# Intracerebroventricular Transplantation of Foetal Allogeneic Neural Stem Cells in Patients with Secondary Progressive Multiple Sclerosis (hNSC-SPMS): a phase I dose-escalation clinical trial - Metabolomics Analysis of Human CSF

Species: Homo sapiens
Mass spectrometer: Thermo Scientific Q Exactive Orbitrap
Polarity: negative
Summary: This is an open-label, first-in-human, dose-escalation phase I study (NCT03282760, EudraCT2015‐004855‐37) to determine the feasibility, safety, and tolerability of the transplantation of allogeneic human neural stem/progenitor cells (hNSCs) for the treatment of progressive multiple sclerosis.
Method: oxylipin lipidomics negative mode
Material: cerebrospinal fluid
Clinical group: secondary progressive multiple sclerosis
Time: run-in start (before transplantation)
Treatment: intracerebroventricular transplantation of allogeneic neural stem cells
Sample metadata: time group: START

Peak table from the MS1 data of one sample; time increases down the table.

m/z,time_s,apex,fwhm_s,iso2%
216.1239,147,3.5e4,146,-
355.9695,147,2.6e4,2,-
291.9033,147,2.2e4,10,-
289.1662,148,2.5e4,5,-
204.9931,148,2.1e4,55,-
201.1128,148,1.5e5,10,-
223.0946,148,2.3e4,6,-
301.0061,149,1.2e5,3,-
127.0388,149,2.8e4,7,-
302.0053,149,2.1e4,2,-
239.1289,150,2.2e4,20,-
159.1018,150,1.0e5,5,-
228.1604,150,9.2e4,3,-
271.1190,150,3.0e4,6,-
583.2572,150,2.8e4,2,-
174.8284,151,2.2e4,50,-
300.0258,151,7.9e4,3,-
301.0237,152,6.0e4,4,-
195.1022,152,3.1e4,3,-
405.9257,152,2.3e4,2,-
353.0142,152,2.2e4,2,-
161.8490,152,2.1e4,50,-
237.0440,154,2.6e4,4,-
225.8971,155,2.5e4,70,-
417.2136,155,3.7e4,6,-
187.9412,155,3.1e4,135,-
127.0389,156,3.5e4,5,-
487.2554,157,4.8e4,4,-
221.8423,157,2.9e4,59,-
287.1505,157,2.2e4,9,-
152.0344,157,2.1e4,15,-
371.1901,158,3.2e4,2,-
180.9231,159,4.5e4,79,-
287.0448,159,2.6e5,3,-
242.0379,159,1.7e5,2,-
243.0359,159,1.4e5,2,-
211.0461,159,1.2e5,2,-
365.9040,159,1.2e5,3,71
168.9987,159,7.9e4,2,-
340.9640,159,5.8e4,3,-
